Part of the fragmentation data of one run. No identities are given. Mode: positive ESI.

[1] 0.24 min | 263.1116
90.056|167
114.064|51
122.073|117
124.088|254
132.077|828
134.016|85
135.003|435
136.049|460
150.009|57
150.980|90
152.021|999
154.059|153
176.038|55
192.081|73
263.112|431

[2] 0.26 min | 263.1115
90.055|112
114.066|76
122.071|241
124.086|157
132.077|999
134.020|79
135.004|270
136.047|382
144.050|112
150.976|166
152.022|437
154.060|71
173.031|54
174.066|78
175.049|61
176.041|223
246.085|93
263.111|468

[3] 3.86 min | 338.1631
99.045|588
139.052|286
161.064|554
181.041|311
182.070|250
183.079|451
207.046|329
233.064|262
251.080|396
261.129|344
277.096|271
303.143|579
314.145|332
321.117|299
332.181|326
335.656|999
336.158|414
338.159|816

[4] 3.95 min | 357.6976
87.043|442
99.047|693
139.051|608
161.064|676
183.078|472
204.083|455
207.053|578
233.067|877
251.080|713
277.096|707
303.141|999
305.155|483
321.123|459
331.177|713
335.151|588
335.655|516
347.168|483
349.178|496

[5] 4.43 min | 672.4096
87.046|119
89.061|621
111.044|130
133.086|999
155.069|117
177.112|364
199.100|91
217.106|89
239.147|109
287.147|107
305.157|133
327.203|97
331.175|97
349.183|162
393.209|237
437.236|286
481.262|255
525.291|136

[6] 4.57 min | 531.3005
89.060|782
111.043|175
113.060|134
133.085|999
137.057|138
177.113|279
261.135|177
305.154|408
349.185|293
393.213|490
394.211|134
437.236|720
438.240|200
479.246|132
481.262|813
482.269|205
525.290|552
526.289|164

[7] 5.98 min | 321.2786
127.074|49
139.073|83
209.153|999
210.154|111
321.275|175

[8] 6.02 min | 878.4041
308.128|999
309.131|185
326.138|113

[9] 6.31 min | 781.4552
365.232|44
367.249|360
368.252|124
437.197|999
438.200|222

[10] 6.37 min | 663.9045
133.088|71
199.170|456
200.174|61
540.014|58
622.035|999
623.039|155

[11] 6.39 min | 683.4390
111.045|46
133.086|147
137.060|58
155.143|55
177.113|87
199.099|46
199.169|999
200.173|143
243.125|70
287.151|51
331.181|77
375.206|47
393.213|45
397.165|66
415.170|113
593.246|45
622.038|75
680.467|48

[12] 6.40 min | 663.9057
133.086|122
155.146|45
199.103|45
199.171|712
200.176|86
311.128|46
540.018|52
622.033|999
623.038|106

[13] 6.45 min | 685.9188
89.061|80
133.086|140
155.145|47
199.171|999
200.174|83
622.033|56

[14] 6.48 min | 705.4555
89.061|104
133.088|134
177.113|51
199.171|999
200.174|63
331.174|48
635.407|49

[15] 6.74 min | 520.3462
125.002|63
133.087|79
184.074|999
185.075|59
199.171|729
200.176|96

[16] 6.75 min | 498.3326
99.045|43
133.089|120
184.074|58
195.004|74
199.171|999
200.175|112
337.276|143
338.280|57
361.277|252
439.225|102
457.235|743
458.240|149
473.199|70

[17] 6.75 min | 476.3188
199.172|43
263.239|43
306.283|183
337.277|999
338.280|190

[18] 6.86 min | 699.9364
89.062|91
133.086|161
177.113|50
183.178|43
227.203|999
228.205|152
349.185|41
393.212|47
437.239|53

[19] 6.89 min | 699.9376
89.061|82
133.087|166
177.114|59
227.203|999
228.207|166
437.238|47

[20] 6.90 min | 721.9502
89.061|64
133.087|175
177.113|70
183.176|42
227.203|999
228.206|147
481.268|44

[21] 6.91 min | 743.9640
89.061|68
133.087|195
177.113|77
227.203|999
228.207|141

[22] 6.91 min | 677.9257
89.062|85
133.087|160
177.114|65
183.175|40
227.203|999
228.206|170
437.242|45

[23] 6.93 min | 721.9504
89.061|71
133.087|155
177.114|64
227.203|999
228.206|142

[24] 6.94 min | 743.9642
89.062|79
133.087|186
177.113|55
227.203|999
228.207|147

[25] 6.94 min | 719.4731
89.062|56
133.087|146
177.115|62
183.176|41
227.203|999
228.206|153

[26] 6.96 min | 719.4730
89.061|49
133.087|128
177.114|57
183.175|49
227.203|999
228.206|165

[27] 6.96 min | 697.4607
89.061|55
133.087|131
177.114|46
227.203|999
228.207|156

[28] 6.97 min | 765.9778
89.062|67
133.087|142
177.112|69
227.203|999
228.207|138

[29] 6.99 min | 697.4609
89.061|63
133.087|114
227.203|999
228.206|121

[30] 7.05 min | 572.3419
104.107|44
112.076|49
184.075|999
185.073|56
201.057|124
227.205|69
286.147|176
389.309|73
458.201|117
570.353|41

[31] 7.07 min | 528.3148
93.072|48
98.986|66
121.103|60
131.087|57
133.103|67
145.102|84
157.102|50
173.021|49
184.076|150
185.077|65
186.079|68
216.063|67
313.258|50
356.299|242
357.298|83
387.293|999
388.298|297
389.307|48

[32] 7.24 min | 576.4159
89.058|70
121.067|57
125.002|74
133.086|171
165.094|58
167.980|60
184.075|999
185.078|196
227.203|631
228.207|52
233.191|132
277.221|116
278.225|67
513.239|185
514.235|54
559.394|54
573.382|92
574.296|138

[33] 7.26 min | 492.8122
99.047|41
133.087|46
184.074|100
227.203|999
228.207|157
339.292|87
447.253|74

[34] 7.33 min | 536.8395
89.061|50
133.087|47
227.203|999
228.206|169

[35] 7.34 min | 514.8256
133.087|46
227.203|999
228.206|163

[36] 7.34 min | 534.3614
133.088|66
227.203|999
228.206|157

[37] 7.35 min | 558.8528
133.086|69
227.203|999
228.206|110

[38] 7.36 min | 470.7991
133.086|44
227.202|999
228.205|153

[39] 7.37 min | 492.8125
227.203|999
228.207|185

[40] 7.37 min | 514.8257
89.061|51
133.087|70
227.201|999
228.206|113

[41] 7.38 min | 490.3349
89.061|57
133.085|86
183.176|43
227.203|999
228.206|145

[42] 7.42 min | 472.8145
89.061|41
133.088|40
227.202|999
228.207|134

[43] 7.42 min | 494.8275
89.062|47
104.107|101
133.087|78
181.026|63
184.075|195
227.203|999
228.207|199
240.099|48

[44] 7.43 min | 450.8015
89.061|49
95.087|80
133.087|58
174.075|88
183.175|44
218.101|67
227.203|999
228.208|80
280.303|71
318.194|42

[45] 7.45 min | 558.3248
203.182|54
227.201|102
251.081|54
255.236|210
358.303|47
417.304|999
418.310|309
419.313|59
556.653|49

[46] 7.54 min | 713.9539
89.061|61
133.085|110
177.114|55
255.235|999
256.238|166

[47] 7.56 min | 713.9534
89.061|48
133.087|162
177.112|47
211.207|67
255.234|999
256.237|236

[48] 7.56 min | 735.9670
133.088|129
255.234|999
256.236|191

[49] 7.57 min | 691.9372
133.085|95
177.114|49
184.075|356
255.235|999
256.237|210

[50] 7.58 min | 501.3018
120.968|51
195.006|110
228.980|48
308.945|48
341.309|466
342.313|83
381.297|44
443.259|132
461.268|999
462.269|155
477.234|195
495.246|144

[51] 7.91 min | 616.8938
89.061|65
133.087|126
177.115|51
255.235|999
256.237|166
289.946|45
331.955|63
351.969|67
393.971|103
413.979|59
415.977|69
455.993|70
476.000|113
477.993|232
540.012|526
558.025|124
614.534|88

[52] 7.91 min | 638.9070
89.062|168
133.085|108
184.074|52
255.234|999
256.239|180
283.264|216
284.272|56
305.161|70
567.303|53

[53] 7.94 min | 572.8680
255.234|999
256.236|163

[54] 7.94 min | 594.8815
89.062|78
133.088|67
255.234|999
256.239|218
283.263|60

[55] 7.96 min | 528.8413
89.061|44
133.088|45
255.233|999
256.237|209

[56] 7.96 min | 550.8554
255.234|999
256.237|185

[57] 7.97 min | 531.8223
255.234|999
256.238|240
531.821|944

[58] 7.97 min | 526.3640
133.087|51
255.234|999
256.237|166

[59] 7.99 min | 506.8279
133.087|57
255.234|999
256.238|171

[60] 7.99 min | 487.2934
99.046|42
255.234|927
256.237|190
484.283|118
484.791|69
487.292|999

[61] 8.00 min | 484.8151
255.234|999
256.237|162

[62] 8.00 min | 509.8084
133.088|53
255.234|999
256.240|226
484.785|46
506.801|43
509.809|502

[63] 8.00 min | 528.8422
89.061|51
133.088|58
255.235|999
256.238|272

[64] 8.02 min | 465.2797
99.045|80
161.068|128
182.073|91
216.085|83
238.099|138
255.233|999
256.241|152
365.151|67
440.267|72
462.273|261
462.770|276
463.272|89
465.279|999

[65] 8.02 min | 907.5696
89.060|7
133.087|31
177.115|7
255.234|138
256.237|72
257.238|23
283.265|73
284.270|16
603.528|7
775.480|6
903.617|11
904.556|10
904.620|12
905.083|6
907.568|999

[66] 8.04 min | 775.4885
133.087|8
184.075|9
255.234|41
256.238|41
257.239|9
283.267|58
284.269|12
771.966|7
773.465|6
773.973|5
775.488|999

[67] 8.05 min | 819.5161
89.061|6
133.087|20
177.111|5
184.075|17
255.234|64
256.237|48
257.242|13
283.265|93
284.270|24
815.990|6
816.500|10
817.499|7
819.514|999

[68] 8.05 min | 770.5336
133.087|62
255.234|999
256.237|157
283.266|210

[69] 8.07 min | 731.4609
89.060|7
133.087|14
184.073|6
255.233|20
256.238|20
257.242|6
283.266|101
284.266|16
481.264|6
727.937|10
728.437|12
729.439|11
729.936|6
731.461|999

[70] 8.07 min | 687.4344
133.085|10
184.075|201
185.079|10
255.235|12
256.239|11
283.267|70
284.269|15
687.434|999

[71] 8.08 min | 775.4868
89.062|50
133.087|113
177.113|57
184.074|87
255.234|163
256.239|38
283.265|726
284.269|133
437.242|31
771.971|84
772.470|68
775.484|999

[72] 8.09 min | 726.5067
89.061|51
111.045|44
133.087|156
177.114|60
184.076|72
199.171|41
255.233|510
256.237|92
283.265|999
284.270|191
337.272|40
437.239|47
481.265|42

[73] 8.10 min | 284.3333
135.042|64
143.050|51
171.046|45
201.053|133
284.333|999

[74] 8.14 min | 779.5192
133.088|17
184.076|95
255.237|76
256.239|48
257.236|15
283.267|44
284.269|15
752.456|39
752.961|64
775.485|62
775.972|48
776.482|65
777.496|32
779.518|999

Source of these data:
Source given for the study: food metagenome
Instrument: maXis
Preparation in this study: Standard ethanol extraction; C18 reversed-phase UHPLC; Bruker maXis Impact Q-TOF, positive polarity data-dependent MS/MS.
Method: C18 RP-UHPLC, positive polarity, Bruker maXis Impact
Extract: ethanol
Project: GFOP - Food - Plate5 meat
Tags: Global FoodOmics, food, metabolome, meat, raw, microbiome
